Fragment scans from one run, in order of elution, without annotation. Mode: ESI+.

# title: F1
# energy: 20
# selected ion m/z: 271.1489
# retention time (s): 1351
ProductMz;int %
45.032;84
57.934;15
116.129;15
120.953;48
132.967;70
140.922;15
143.955;79
151.005;84
167.937;80
184.960;30
192.949;61
194.981;100
201.917;72
219.935;61
226.924;15
229.851;74
255.207;56
255.250;48

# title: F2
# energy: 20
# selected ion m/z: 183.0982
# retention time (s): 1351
ProductMz;int %
43.294;100
58.569;100
60.714;100
61.278;100
86.315;100
100.202;100
102.325;100
105.693;100
106.008;100
106.371;100
110.086;100
121.336;100
131.224;100
157.314;100
157.519;100
163.617;100
173.592;100

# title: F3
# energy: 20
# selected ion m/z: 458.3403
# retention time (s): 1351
ProductMz;int %
59.016;24
66.097;24
81.888;24
138.955;24
142.055;24
217.052;24
222.988;24
237.932;24
243.918;68
247.834;92
261.180;24
271.152;100
315.174;79
328.852;24
362.444;24
368.356;24
386.876;24
387.745;24

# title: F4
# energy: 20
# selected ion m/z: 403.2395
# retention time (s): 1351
ProductMz;int %
67.932;9
93.956;9
107.927;37
132.047;9
149.032;9
210.781;9
220.922;9
235.924;9
239.228;9
291.916;25
353.173;29
393.208;9
400.491;9
403.239;100

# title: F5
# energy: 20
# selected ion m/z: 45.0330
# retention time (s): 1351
ProductMz;int %
43.249;100

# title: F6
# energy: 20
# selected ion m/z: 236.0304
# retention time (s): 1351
ProductMz;int %
65.039;100
76.034;18
104.912;18
145.917;18
158.972;68
175.142;82
176.048;18
210.799;18
222.050;18
233.814;18

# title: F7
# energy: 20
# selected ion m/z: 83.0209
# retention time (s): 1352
ProductMz;int %
40.529;100
43.096;100
43.925;100
49.603;100
50.308;100
79.966;100

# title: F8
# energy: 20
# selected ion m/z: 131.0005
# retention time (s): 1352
ProductMz;int %
54.441;22
56.442;22
56.821;22
58.194;22
70.556;22
72.935;100
74.162;22
81.652;22
98.300;22
113.178;22
115.656;22

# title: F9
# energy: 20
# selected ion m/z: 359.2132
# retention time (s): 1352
ProductMz;int %
50.023;17
55.933;46
111.115;38
149.093;17
153.840;17
205.994;58
206.238;17
229.934;100
236.982;56
253.113;17
253.823;83
266.026;17
287.023;17
304.905;83

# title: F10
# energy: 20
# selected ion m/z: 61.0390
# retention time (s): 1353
ProductMz;int %
43.984;100
48.287;30

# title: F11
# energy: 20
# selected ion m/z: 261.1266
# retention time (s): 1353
ProductMz;int %
43.053;23
44.057;63
55.934;40
91.054;13
96.975;13
124.118;50
141.955;54
149.989;73
151.065;13
172.895;13
182.086;50
259.233;13
261.126;100

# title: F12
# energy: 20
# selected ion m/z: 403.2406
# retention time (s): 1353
ProductMz;int %
59.894;8
106.100;8
197.012;8
227.773;8
254.089;24
283.212;8
312.115;8
357.074;8
395.830;8
403.239;100

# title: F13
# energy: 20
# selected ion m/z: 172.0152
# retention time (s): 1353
ProductMz;int %
55.934;44
72.042;100
87.020;13
124.065;13

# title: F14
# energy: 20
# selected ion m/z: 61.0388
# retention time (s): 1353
ProductMz;int %
40.983;18
44.013;100

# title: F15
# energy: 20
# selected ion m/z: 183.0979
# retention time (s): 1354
ProductMz;int %
54.042;87
102.036;20
135.903;20
140.918;20
168.064;100
178.010;20

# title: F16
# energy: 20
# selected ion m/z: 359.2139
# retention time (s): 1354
ProductMz;int %
61.041;100
70.907;16
108.142;16
158.191;16
172.859;55
198.055;17
206.827;16
209.933;66
211.025;16
223.772;16
229.222;16
233.134;60
261.172;16
303.030;16
306.064;16
335.674;16
353.706;16

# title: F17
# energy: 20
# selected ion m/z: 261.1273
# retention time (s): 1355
ProductMz;int %
56.965;56
82.981;45
108.142;8
113.114;8
140.922;49
177.993;8
227.785;8
235.953;8
236.900;8
261.126;100

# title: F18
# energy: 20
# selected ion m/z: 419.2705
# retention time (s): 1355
ProductMz;int %
71.010;9
127.904;9
137.005;9
185.061;9
196.236;9
200.785;9
211.800;9
215.273;9
219.281;9
227.929;9
248.996;9
261.767;9
275.077;9
292.722;9
296.854;29
320.887;15
403.784;37
419.275;100

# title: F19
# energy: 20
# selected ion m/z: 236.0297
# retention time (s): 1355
ProductMz;int %
42.034;100
127.020;100
137.949;100
169.066;100
170.114;100
213.211;100

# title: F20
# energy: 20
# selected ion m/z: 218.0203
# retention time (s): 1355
ProductMz;int %
43.053;18
55.017;13
55.933;24
56.942;100
72.837;8
72.935;6
88.947;13
89.061;7
114.981;10
154.982;8
159.954;7
176.983;7

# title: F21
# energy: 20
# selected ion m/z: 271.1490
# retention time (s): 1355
ProductMz;int %
42.966;19
53.038;83
65.011;19
95.084;89
107.936;96
121.061;79
148.988;100
151.924;60
167.209;19
181.082;87
185.204;19
246.821;19
268.032;19

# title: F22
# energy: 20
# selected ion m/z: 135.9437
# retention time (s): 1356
ProductMz;int %
43.327;100
58.383;100
65.906;100
68.544;100
69.968;100
122.575;100

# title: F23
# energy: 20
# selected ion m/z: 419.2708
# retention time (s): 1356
ProductMz;int %
186.827;8
199.988;8
210.872;8
217.942;8
229.908;8
278.041;8
293.129;41
325.308;8
347.379;42
353.854;34
368.284;8
419.269;100

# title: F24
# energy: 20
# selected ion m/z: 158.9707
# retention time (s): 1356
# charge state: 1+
ProductMz;int %
55.905;4
55.933;62
56.942;100
70.956;16
72.935;22
86.926;4
94.934;4
131.052;4

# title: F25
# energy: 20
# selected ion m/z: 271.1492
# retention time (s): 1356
ProductMz;int %
44.009;100
45.032;76
72.055;18
73.084;18
93.070;100
129.059;18
145.860;18
152.945;75
160.906;90
178.917;39
186.849;18
206.181;18
207.160;18
207.175;18
209.934;24
214.075;18
254.244;53
263.277;18

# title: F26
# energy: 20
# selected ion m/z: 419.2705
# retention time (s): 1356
ProductMz;int %
56.002;4
141.862;15
169.113;4
258.811;4
261.973;4
299.212;4
302.182;4
312.671;4
347.168;4
356.057;4
363.018;4
386.079;14
401.353;4
419.271;100

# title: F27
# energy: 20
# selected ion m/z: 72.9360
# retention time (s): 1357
ProductMz;int %
43.850;15
45.195;15
55.933;100
69.842;15

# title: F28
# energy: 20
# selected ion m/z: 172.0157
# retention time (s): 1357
ProductMz;int %
55.936;100
92.016;21
128.061;88
130.998;21
163.905;74

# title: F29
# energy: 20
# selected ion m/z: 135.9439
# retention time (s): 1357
ProductMz;int %
40.327;17
54.033;100
55.417;17
59.651;17
67.237;17
75.599;17
78.270;17
80.531;17
80.817;17
83.779;17
91.676;17
113.010;17

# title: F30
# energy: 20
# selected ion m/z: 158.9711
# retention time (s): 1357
ProductMz;int %
55.935;53
56.941;100
56.965;32
59.047;28
116.969;18
144.897;5

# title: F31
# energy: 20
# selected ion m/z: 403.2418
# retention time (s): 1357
ProductMz;int %
45.036;100
48.059;15
56.956;15
61.041;83
87.105;15
89.106;15
136.854;15
145.068;15
154.156;15
206.256;15
207.875;53
211.876;40
242.841;28
258.889;15
282.128;67
303.227;15
308.770;15
403.242;35

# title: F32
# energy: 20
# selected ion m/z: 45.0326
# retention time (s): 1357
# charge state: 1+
ProductMz;int %
43.850;100

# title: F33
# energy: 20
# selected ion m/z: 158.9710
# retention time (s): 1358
ProductMz;int %
43.018;58
55.935;58
56.941;100
61.068;10
71.931;36
73.078;10
77.049;10
94.075;10
100.086;10
100.929;38
110.915;10
114.917;10
130.032;10

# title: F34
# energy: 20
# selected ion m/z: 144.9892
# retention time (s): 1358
ProductMz;int %
40.969;91
43.067;20
56.964;100
97.003;20
116.116;20
124.079;20
140.918;20

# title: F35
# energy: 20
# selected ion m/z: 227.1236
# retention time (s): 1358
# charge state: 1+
ProductMz;int %
43.022;16
45.045;100
52.025;90
56.964;95
84.997;16
112.955;16
140.879;16
149.143;16
159.847;16
164.052;16
186.151;16
186.960;16
196.225;16
207.137;16
222.120;16

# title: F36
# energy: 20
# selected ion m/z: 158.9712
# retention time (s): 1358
ProductMz;int %
56.941;100
61.461;6
62.177;6
68.587;6
80.304;6
84.957;6
85.749;6
89.715;6
114.385;6
132.973;6
135.667;6
156.601;6

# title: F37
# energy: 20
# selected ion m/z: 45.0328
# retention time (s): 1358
ProductMz;int %
42.268;100

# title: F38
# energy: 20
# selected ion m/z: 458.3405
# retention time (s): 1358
ProductMz;int %
102.975;16
130.998;100
133.085;79
148.998;16
149.943;16
199.033;67
208.174;16
251.864;61
308.063;16
315.177;56
326.340;16
335.369;16
339.195;68
342.312;16
386.443;16
390.246;16
408.920;16
441.320;56

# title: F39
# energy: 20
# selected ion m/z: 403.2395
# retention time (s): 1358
ProductMz;int %
61.039;38
61.973;19
86.077;19
120.948;19
187.182;19
194.198;19
228.834;19
228.870;65
275.760;19
277.205;19
287.942;100
310.075;19
337.926;19
369.718;19
392.112;19
403.239;73

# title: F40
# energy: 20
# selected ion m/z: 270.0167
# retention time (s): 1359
ProductMz;int %
55.017;93
59.981;16
89.057;100
102.947;72
114.955;74
120.951;33
146.917;16
158.945;16
166.929;67
166.950;76
183.000;59
185.116;69
233.963;16
236.791;16
254.232;16
254.247;62

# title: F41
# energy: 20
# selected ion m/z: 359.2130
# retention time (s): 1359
ProductMz;int %
56.964;48
57.069;85
63.961;10
71.074;10
96.969;10
130.089;10
131.012;11
159.165;10
215.024;10
216.885;10
262.877;54
270.930;53
315.877;34
319.786;26
353.688;10
359.212;100

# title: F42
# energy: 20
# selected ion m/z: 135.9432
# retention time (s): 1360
ProductMz;int %
41.247;100
60.699;100
61.005;100
65.092;100
75.686;100
76.124;100
77.825;100
79.675;100
87.627;100
102.618;100
131.527;100

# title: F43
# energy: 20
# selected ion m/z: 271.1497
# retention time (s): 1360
ProductMz;int %
45.043;71
55.934;78
85.945;13
94.934;13
107.928;100
124.876;13
132.901;57
148.986;75
152.928;71
168.917;35
211.871;87
212.762;13
249.925;13
254.244;51

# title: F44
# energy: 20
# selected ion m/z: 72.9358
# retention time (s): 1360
ProductMz;int %
45.735;12
60.313;12
61.215;12
67.188;12
72.937;100

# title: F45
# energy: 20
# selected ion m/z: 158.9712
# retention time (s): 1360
ProductMz;int %
44.012;21
53.938;20
55.932;42
56.941;100
70.957;17
84.043;5

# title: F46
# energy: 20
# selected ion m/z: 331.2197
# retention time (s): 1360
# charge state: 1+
ProductMz;int %
56.963;32
57.070;100
61.038;21
71.088;20
130.975;21
149.904;22
150.909;43
160.907;21
163.975;19
167.913;26
172.860;19
178.919;25
183.908;27
191.989;25
201.052;18
210.003;17
211.976;36
217.857;20

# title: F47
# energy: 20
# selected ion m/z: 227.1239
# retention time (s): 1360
ProductMz;int %
51.023;100
57.068;45
75.898;22
77.879;22
87.935;22
103.106;22
131.873;22
171.956;22
203.991;22
219.039;25

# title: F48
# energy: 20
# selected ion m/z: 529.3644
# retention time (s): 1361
ProductMz;int %
51.047;12
144.021;12
165.089;51
177.111;53
218.890;13
231.799;12
250.780;12
263.015;36
277.019;12
280.731;12
292.231;38
359.198;40
371.382;100
373.200;17
442.718;51
462.938;56
473.785;38
529.362;74

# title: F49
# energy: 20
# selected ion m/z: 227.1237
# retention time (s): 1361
ProductMz;int %
46.041;96
60.005;17
129.148;17
135.936;17
168.923;100
186.982;17

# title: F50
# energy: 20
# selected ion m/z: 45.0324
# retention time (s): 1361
ProductMz;int %
43.017;100

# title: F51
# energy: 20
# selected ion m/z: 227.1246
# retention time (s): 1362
ProductMz;int %
46.068;62
53.037;100
72.936;48
86.868;16
106.128;16
163.067;16
181.851;16

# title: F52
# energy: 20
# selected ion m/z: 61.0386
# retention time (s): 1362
ProductMz;int %
42.048;100

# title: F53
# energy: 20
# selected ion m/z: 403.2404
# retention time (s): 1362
ProductMz;int %
56.082;13
59.962;13
78.903;13
80.937;13
95.130;13
168.817;13
203.758;13
210.145;13
236.854;49
237.031;13
281.848;13
299.880;33
307.925;13
328.889;13
384.891;28
403.242;100

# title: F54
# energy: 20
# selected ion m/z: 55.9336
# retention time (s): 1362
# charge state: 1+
ProductMz;int %
41.626;4
44.385;4
47.175;4
49.881;4
55.934;100

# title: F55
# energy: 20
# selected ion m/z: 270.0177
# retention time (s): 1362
ProductMz;int %
45.033;71
55.056;76
55.935;64
99.885;16
120.950;100
132.903;71
148.921;55
153.112;16
161.054;16
165.899;73
168.921;22
171.077;98
173.099;16
193.008;71
253.891;16
254.244;76

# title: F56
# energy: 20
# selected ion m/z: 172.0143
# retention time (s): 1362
ProductMz;int %
45.260;100
58.243;100
72.685;100
97.297;100
106.630;100
115.166;100
126.057;100
126.260;100
128.472;100
154.379;100
161.245;100
161.949;100

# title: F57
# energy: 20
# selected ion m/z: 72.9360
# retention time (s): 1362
ProductMz;int %
40.327;15
43.232;15
44.923;15
47.877;15
48.147;15
55.939;100
65.061;15
70.286;15

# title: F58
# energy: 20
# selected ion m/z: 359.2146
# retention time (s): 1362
ProductMz;int %
85.100;59
117.034;13
121.064;100
157.093;13
166.006;13
177.090;81
200.914;13
211.188;13
218.762;13
234.001;13
238.871;78
246.814;25
294.289;13
323.259;13
359.216;29

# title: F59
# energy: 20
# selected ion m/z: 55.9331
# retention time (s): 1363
ProductMz;int %
52.754;19
55.934;100

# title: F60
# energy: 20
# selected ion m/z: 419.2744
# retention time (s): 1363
ProductMz;int %
57.069;45
65.957;7
79.990;7
158.915;28
189.877;7
241.797;7
276.107;7
284.268;25
307.247;7
359.725;29
366.187;7
407.225;7
419.269;100

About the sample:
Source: Homo sapiens
Instrument: Bruker TIMS tof MS
This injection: material: urine; extract: untreated raw urine; chromatography: Reversed phase; Bruker Intensity Solo 1.8 C18-2 (2.1 × 100 mm 1.8 μm 90 Å); factor: Metabolite peak Area
Study: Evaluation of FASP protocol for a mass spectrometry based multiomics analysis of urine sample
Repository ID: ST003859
